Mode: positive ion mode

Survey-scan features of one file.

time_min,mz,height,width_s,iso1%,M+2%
16.84,652.658,6.8e1,9,-,-
16.84,614.556,6.7e1,11,-,-
16.84,520.486,5.6e1,10,-,-
16.84,589.539,5.3e1,10,-,-
16.84,525.515,3.6e1,8,-,-
16.84,149.931,1.7e1,3,-,-
16.84,149.020,1.6e1,4,-,-
16.84,514.431,1.3e1,6,-,-
16.84,105.953,1.1e1,4,-,-
16.85,600.542,6.8e1,19,-,-
16.85,551.530,5.6e1,4,-,-
16.85,586.533,4.7e1,5,-,-
16.85,615.545,4.4e1,5,-,-
16.85,544.115,2.8e1,5,-,-
16.85,541.554,2.8e1,5,-,-
16.85,103.958,2.8e1,30,-,-
16.86,609.599,6.6e1,6,-,-
16.86,560.515,6.0e1,5,-,-
16.86,144.982,5.9e1,4,-,-
16.86,645.612,4.6e1,4,-,-
16.86,129.988,3.9e1,39,-,-
16.86,702.854,3.4e1,8,-,-
16.86,715.665,3.1e1,7,-,-
16.86,667.691,2.7e1,3,-,-
16.86,449.369,2.0e1,7,-,-
16.86,709.734,2.0e1,4,-,-
16.86,772.774,1.3e1,6,-,-
16.87,574.529,7.0e1,24,-,-
16.87,688.664,6.2e1,20,-,-
16.87,510.499,5.8e1,6,-,-
16.87,570.593,5.0e1,4,-,-
16.87,687.659,4.3e1,5,-,-
16.87,611.630,3.7e1,3,-,-
16.87,682.692,3.1e1,4,-,-
16.87,683.621,2.9e1,4,-,-
16.87,486.505,2.1e1,5,-,-
16.87,491.415,2.1e1,3,-,-
16.87,722.606,2.0e1,6,-,-
16.88,577.545,5.8e1,15,-,-
16.88,557.589,1.8e1,6,-,-
16.88,748.772,1.7e1,4,-,-
16.88,783.581,1.6e1,3,-,-
16.88,456.454,1.4e1,4,-,-
16.89,535.488,5.3e1,9,-,-
16.89,663.647,4.8e1,4,-,-
16.89,718.712,3.9e1,4,-,-
16.89,469.925,3.0e1,4,-,-
16.89,186.149,2.4e1,5,-,-
16.89,838.816,2.2e1,6,-,-
16.89,454.425,1.9e1,5,-,-
16.90,583.581,5.2e1,6,-,-
16.90,716.693,4.1e1,8,-,-
16.90,651.655,4.0e1,4,-,-
16.90,542.561,3.7e1,6,-,-
16.90,613.543,3.3e1,4,-,-
16.90,696.614,2.9e1,6,-,-
16.90,355.270,2.4e1,5,-,-
16.90,642.595,5.9e1,7,-,-
16.90,572.518,5.2e1,12,-,-
16.90,684.623,4.8e1,4,-,-
16.90,494.464,4.6e1,3,-,-
16.90,530.837,2.3e1,10,-,-
16.91,414.271,5.2e1,8,-,-
16.91,549.512,4.8e1,4,-,-
16.91,700.666,4.6e1,10,-,-
16.91,634.875,3.6e1,6,-,-
16.91,504.451,3.2e1,4,-,-
16.91,746.723,2.4e1,5,-,-
16.92,520.488,5.9e1,8,-,-
16.92,677.665,4.6e1,10,-,-
16.92,770.834,3.1e1,5,-,-
16.92,585.608,2.9e1,5,-,-
16.92,623.509,1.9e1,4,-,-
16.92,124.084,9.6e0,10,-,-
16.93,508.481,5.2e1,6,-,-
16.93,569.577,4.3e1,6,-,-
16.93,714.684,3.5e1,8,-,-
16.93,619.435,2.5e1,6,-,-
16.94,362.931,6.4e1,5,-,-
16.94,591.562,6.0e1,9,-,-
16.94,563.525,5.4e1,5,-,-
16.94,586.520,4.5e1,4,-,-
16.94,480.457,2.8e1,6,-,-
16.94,605.901,2.4e1,9,-,-
16.94,483.460,2.2e1,4,-,-
16.94,452.416,1.4e1,4,-,-
16.95,628.570,6.8e1,5,-,-
16.95,577.535,5.4e1,5,-,-
16.95,661.631,4.8e1,5,-,-
16.95,399.309,4.6e1,4,-,-
16.95,651.647,4.5e1,4,-,-
16.95,720.718,4.1e1,7,-,-
16.95,710.667,3.6e1,4,-,-
16.95,802.788,2.6e1,5,-,-
16.95,695.648,2.5e1,4,-,-
16.95,468.450,2.4e1,10,-,-
16.95,524.507,6.6e1,6,-,-
16.95,631.592,6.0e1,11,-,-
16.95,597.593,5.8e1,5,-,-
16.95,724.655,2.5e1,3,-,-
